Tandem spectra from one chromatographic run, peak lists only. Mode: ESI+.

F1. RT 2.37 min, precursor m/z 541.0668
| m/z | rel. int. |
|---|---|
| 108.035 | 5 |
| 156.008 | 53 |
| 157.011 | 8 |
| 174.024 | 8 |
| 235.019 | 5 |
| 268.112 | 5 |
| 270.108 | 7 |
| 271.035 | 100 |
| 272.035 | 15 |
| 273.036 | 14 |
| 309.114 | 6 |
| 459.916 | 5 |
| 499.594 | 5 |
| 501.920 | 5 |
| 503.057 | 7 |
| 505.006 | 5 |
| 528.506 | 5 |
| 538.941 | 6 |

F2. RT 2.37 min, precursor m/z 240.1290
| m/z | rel. int. |
|---|---|
| 135.126 | 16 |
| 172.952 | 10 |
| 194.120 | 29 |
| 194.153 | 4 |
| 195.128 | 12 |
| 198.100 | 12 |
| 240.127 | 100 |

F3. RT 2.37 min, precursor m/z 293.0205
| m/z | rel. int. |
|---|---|
| 101.067 | 24 |
| 150.985 | 100 |
| 189.080 | 65 |
| 190.997 | 97 |
| 202.106 | 73 |
| 263.003 | 80 |
| 275.251 | 69 |

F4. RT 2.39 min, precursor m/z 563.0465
| m/z | rel. int. |
|---|---|
| 115.962 | 7 |
| 175.119 | 6 |
| 257.850 | 6 |
| 271.057 | 5 |
| 293.011 | 100 |
| 294.017 | 6 |
| 294.977 | 13 |
| 295.025 | 12 |
| 295.113 | 15 |
| 311.006 | 9 |
| 311.028 | 5 |
| 313.014 | 6 |
| 334.046 | 5 |
| 436.817 | 5 |
| 446.924 | 6 |
| 546.226 | 5 |
| 551.685 | 8 |
| 561.189 | 7 |

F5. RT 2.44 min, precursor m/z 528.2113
| m/z | rel. int. |
|---|---|
| 99.059 | 18 |
| 110.060 | 72 |
| 113.068 | 15 |
| 140.071 | 100 |
| 160.045 | 34 |
| 176.068 | 25 |
| 176.086 | 14 |
| 194.104 | 71 |
| 215.103 | 24 |
| 216.096 | 18 |
| 217.059 | 28 |
| 217.080 | 15 |
| 220.036 | 25 |
| 331.051 | 17 |
| 351.167 | 68 |
| 352.162 | 24 |
| 399.132 | 14 |
| 493.189 | 17 |

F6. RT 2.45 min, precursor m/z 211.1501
| m/z | rel. int. |
|---|---|
| 98.066 | 31 |
| 123.950 | 13 |
| 159.010 | 10 |
| 169.003 | 10 |
| 169.116 | 9 |
| 182.121 | 6 |
| 193.160 | 10 |
| 211.148 | 100 |

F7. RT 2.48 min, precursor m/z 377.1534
| m/z | rel. int. |
|---|---|
| 99.045 | 6 |
| 113.103 | 9 |
| 172.081 | 19 |
| 182.079 | 10 |
| 198.068 | 22 |
| 216.071 | 27 |
| 224.116 | 7 |
| 243.089 | 100 |
| 244.087 | 11 |
| 244.171 | 6 |
| 276.945 | 6 |
| 314.028 | 5 |
| 315.108 | 8 |
| 334.141 | 7 |
| 336.138 | 11 |
| 355.208 | 6 |
| 359.138 | 15 |
| 375.122 | 10 |

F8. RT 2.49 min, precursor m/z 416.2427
| m/z | rel. int. |
|---|---|
| 124.119 | 11 |
| 142.937 | 8 |
| 145.050 | 17 |
| 154.133 | 12 |
| 159.059 | 19 |
| 202.111 | 14 |
| 203.123 | 15 |
| 216.124 | 100 |
| 217.134 | 12 |
| 247.104 | 12 |
| 284.181 | 6 |
| 350.113 | 11 |
| 355.968 | 11 |
| 357.354 | 17 |
| 372.039 | 12 |
| 393.776 | 14 |

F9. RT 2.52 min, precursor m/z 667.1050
| m/z | rel. int. |
|---|---|
| 217.106 | 16 |
| 240.024 | 13 |
| 263.142 | 10 |
| 296.848 | 11 |
| 306.111 | 10 |
| 329.117 | 9 |
| 368.131 | 11 |
| 409.021 | 10 |
| 431.187 | 11 |
| 461.956 | 10 |
| 475.989 | 11 |
| 503.914 | 11 |
| 505.069 | 8 |
| 517.995 | 11 |
| 519.025 | 12 |
| 589.180 | 9 |
| 609.323 | 15 |
| 622.034 | 100 |

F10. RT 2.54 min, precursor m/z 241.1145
| m/z | rel. int. |
|---|---|
| 84.079 | 18 |
| 91.056 | 22 |
| 114.041 | 12 |
| 130.067 | 19 |
| 130.089 | 7 |
| 130.116 | 16 |
| 141.100 | 23 |
| 147.113 | 18 |
| 154.042 | 25 |
| 160.044 | 100 |
| 177.095 | 17 |
| 200.032 | 14 |
| 204.141 | 20 |

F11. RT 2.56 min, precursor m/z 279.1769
| m/z | rel. int. |
|---|---|
| 81.067 | 31 |
| 86.097 | 100 |
| 117.959 | 54 |
| 120.083 | 32 |
| 149.023 | 20 |
| 150.023 | 41 |
| 216.121 | 38 |
| 233.166 | 29 |
| 237.087 | 45 |

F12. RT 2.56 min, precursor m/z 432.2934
| m/z | rel. int. |
|---|---|
| 86.059 | 10 |
| 131.069 | 13 |
| 133.085 | 44 |
| 195.064 | 9 |
| 205.075 | 9 |
| 255.030 | 11 |
| 301.822 | 8 |
| 311.210 | 14 |
| 327.198 | 21 |
| 328.219 | 10 |
| 355.015 | 10 |
| 385.990 | 7 |
| 397.226 | 8 |
| 414.011 | 11 |
| 415.249 | 100 |
| 416.238 | 11 |
| 416.266 | 18 |
| 417.258 | 10 |

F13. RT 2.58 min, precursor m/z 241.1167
| m/z | rel. int. |
|---|---|
| 84.084 | 14 |
| 91.054 | 6 |
| 114.038 | 11 |
| 130.086 | 15 |
| 141.104 | 7 |
| 147.114 | 23 |
| 160.043 | 100 |
| 161.047 | 10 |
| 162.035 | 6 |
| 204.131 | 6 |
| 217.065 | 11 |
| 220.044 | 9 |

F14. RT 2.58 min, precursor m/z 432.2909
| m/z | rel. int. |
|---|---|
| 79.059 | 9 |
| 89.061 | 8 |
| 133.087 | 17 |
| 134.088 | 8 |
| 176.908 | 5 |
| 177.114 | 5 |
| 224.835 | 6 |
| 308.151 | 5 |
| 309.177 | 4 |
| 327.195 | 8 |
| 342.815 | 6 |
| 415.186 | 5 |
| 415.258 | 100 |
| 416.255 | 22 |
| 417.261 | 9 |

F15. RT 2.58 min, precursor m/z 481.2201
| m/z | rel. int. |
|---|---|
| 130.079 | 24 |
| 147.111 | 45 |
| 161.045 | 26 |
| 164.926 | 22 |
| 165.052 | 27 |
| 186.129 | 28 |
| 205.133 | 23 |
| 209.887 | 21 |
| 220.035 | 26 |
| 227.109 | 21 |
| 293.134 | 21 |
| 299.061 | 21 |
| 322.170 | 100 |
| 323.178 | 46 |
| 324.196 | 25 |
| 350.154 | 27 |
| 351.784 | 29 |
| 385.186 | 29 |

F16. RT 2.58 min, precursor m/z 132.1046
| m/z | rel. int. |
|---|---|
| 86.097 | 100 |
| 113.968 | 43 |

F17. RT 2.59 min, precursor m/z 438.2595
| m/z | rel. int. |
|---|---|
| 86.062 | 73 |
| 143.114 | 59 |
| 183.968 | 76 |
| 185.082 | 65 |
| 187.926 | 65 |
| 214.096 | 100 |
| 219.992 | 75 |
| 222.101 | 76 |
| 236.994 | 53 |
| 275.998 | 77 |
| 306.941 | 84 |
| 319.928 | 73 |
| 328.956 | 72 |
| 376.146 | 48 |
| 388.009 | 68 |
| 435.333 | 16 |
| 436.327 | 48 |

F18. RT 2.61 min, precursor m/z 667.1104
| m/z | rel. int. |
|---|---|
| 156.012 | 10 |
| 165.002 | 10 |
| 246.912 | 9 |
| 248.914 | 10 |
| 311.945 | 10 |
| 311.986 | 13 |
| 333.939 | 9 |
| 373.962 | 10 |
| 404.949 | 10 |
| 413.954 | 10 |
| 490.254 | 10 |
| 506.983 | 10 |
| 526.011 | 10 |
| 622.015 | 100 |
| 623.020 | 22 |
| 623.150 | 17 |
| 629.053 | 9 |
| 645.819 | 10 |

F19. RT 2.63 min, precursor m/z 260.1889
| m/z | rel. int. |
|---|---|
| 85.030 | 21 |
| 127.115 | 6 |
| 129.052 | 8 |
| 141.091 | 6 |
| 167.084 | 6 |
| 201.120 | 13 |
| 209.122 | 6 |
| 260.187 | 100 |

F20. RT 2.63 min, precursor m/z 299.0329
| m/z | rel. int. |
|---|---|
| 97.095 | 20 |
| 100.113 | 15 |
| 116.028 | 10 |
| 137.040 | 14 |
| 156.977 | 16 |
| 184.008 | 76 |
| 207.099 | 15 |
| 212.850 | 11 |
| 233.970 | 9 |
| 246.120 | 26 |
| 259.254 | 8 |
| 299.032 | 100 |

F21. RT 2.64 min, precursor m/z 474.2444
| m/z | rel. int. |
|---|---|
| 115.037 | 11 |
| 123.117 | 11 |
| 124.120 | 11 |
| 159.035 | 15 |
| 159.065 | 12 |
| 177.105 | 10 |
| 183.062 | 9 |
| 201.075 | 9 |
| 216.119 | 16 |
| 217.072 | 11 |
| 247.062 | 8 |
| 260.114 | 26 |
| 261.109 | 16 |
| 263.142 | 8 |
| 265.110 | 16 |
| 356.836 | 6 |
| 459.268 | 11 |
| 474.238 | 100 |

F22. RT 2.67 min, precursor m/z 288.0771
| m/z | rel. int. |
|---|---|
| 91.055 | 5 |
| 114.038 | 9 |
| 120.011 | 6 |
| 122.027 | 5 |
| 151.985 | 14 |
| 156.011 | 8 |
| 160.042 | 100 |
| 161.045 | 9 |
| 176.071 | 10 |
| 195.028 | 4 |
| 217.065 | 10 |
| 220.044 | 6 |
| 241.030 | 36 |
| 242.029 | 5 |

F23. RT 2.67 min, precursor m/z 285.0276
| m/z | rel. int. |
|---|---|
| 92.052 | 11 |
| 108.045 | 14 |
| 156.011 | 100 |
| 157.010 | 5 |
| 158.008 | 8 |
| 160.042 | 5 |

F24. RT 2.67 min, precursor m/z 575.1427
| m/z | rel. int. |
|---|---|
| 122.033 | 6 |
| 151.980 | 16 |
| 160.044 | 26 |
| 161.049 | 6 |
| 176.069 | 21 |
| 195.025 | 6 |
| 203.083 | 6 |
| 217.064 | 32 |
| 220.046 | 14 |
| 223.020 | 8 |
| 241.032 | 76 |
| 243.030 | 10 |
| 295.077 | 7 |
| 297.090 | 12 |
| 335.105 | 31 |
| 416.090 | 100 |
| 417.092 | 15 |
| 418.089 | 13 |

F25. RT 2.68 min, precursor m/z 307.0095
| m/z | rel. int. |
|---|---|
| 114.045 | 13 |
| 116.077 | 8 |
| 122.030 | 11 |
| 160.044 | 100 |
| 161.051 | 9 |
| 176.070 | 21 |
| 204.089 | 9 |
| 206.055 | 7 |
| 208.060 | 9 |
| 217.064 | 13 |
| 225.033 | 8 |
| 238.049 | 7 |
| 241.030 | 87 |
| 271.039 | 10 |
| 288.071 | 31 |
| 289.075 | 9 |
| 297.085 | 8 |
| 305.149 | 8 |

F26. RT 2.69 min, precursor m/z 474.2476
| m/z | rel. int. |
|---|---|
| 89.059 | 14 |
| 129.066 | 8 |
| 133.083 | 20 |
| 177.113 | 25 |
| 260.109 | 8 |
| 283.177 | 7 |
| 295.839 | 4 |
| 297.079 | 6 |
| 306.928 | 5 |
| 336.063 | 6 |
| 339.060 | 4 |
| 414.176 | 5 |
| 426.936 | 10 |
| 459.223 | 5 |
| 459.275 | 100 |
| 459.342 | 6 |
| 460.274 | 10 |
| 472.324 | 5 |

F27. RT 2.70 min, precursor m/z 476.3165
| m/z | rel. int. |
|---|---|
| 90.063 | 15 |
| 133.084 | 37 |
| 159.028 | 12 |
| 197.130 | 13 |
| 202.103 | 10 |
| 204.906 | 8 |
| 219.973 | 11 |
| 221.139 | 16 |
| 229.148 | 11 |
| 251.129 | 13 |
| 283.187 | 18 |
| 386.008 | 8 |
| 458.970 | 9 |
| 459.285 | 100 |
| 460.285 | 51 |
| 461.286 | 12 |
| 474.138 | 9 |
| 474.230 | 12 |

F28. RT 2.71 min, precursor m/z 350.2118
| m/z | rel. int. |
|---|---|
| 97.104 | 13 |
| 102.089 | 19 |
| 118.087 | 22 |
| 123.114 | 26 |
| 145.047 | 15 |
| 179.110 | 15 |
| 202.111 | 34 |
| 212.186 | 18 |
| 216.128 | 14 |
| 228.122 | 16 |
| 243.149 | 46 |
| 244.141 | 16 |
| 245.150 | 12 |
| 279.135 | 14 |
| 307.042 | 15 |
| 314.133 | 13 |
| 324.220 | 12 |
| 350.208 | 100 |

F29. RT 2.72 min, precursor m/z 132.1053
| m/z | rel. int. |
|---|---|
| 86.097 | 31 |
| 87.104 | 14 |
| 87.894 | 2 |
| 113.961 | 7 |
| 132.103 | 100 |

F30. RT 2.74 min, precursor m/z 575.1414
| m/z | rel. int. |
|---|---|
| 145.042 | 7 |
| 151.987 | 19 |
| 160.045 | 13 |
| 176.069 | 13 |
| 177.026 | 10 |
| 217.067 | 15 |
| 220.055 | 11 |
| 241.004 | 15 |
| 241.032 | 38 |
| 256.067 | 9 |
| 267.074 | 5 |
| 335.089 | 7 |
| 336.083 | 6 |
| 336.125 | 7 |
| 416.091 | 100 |
| 417.044 | 5 |
| 417.096 | 20 |
| 418.088 | 5 |

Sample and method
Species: Homo sapiens
Acquired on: maXis
Study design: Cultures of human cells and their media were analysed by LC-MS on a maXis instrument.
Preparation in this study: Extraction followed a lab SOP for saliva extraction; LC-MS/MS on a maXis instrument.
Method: maXis
Material: cell culture
Dataset: Human cell cultures
Tags: cell cultures, media
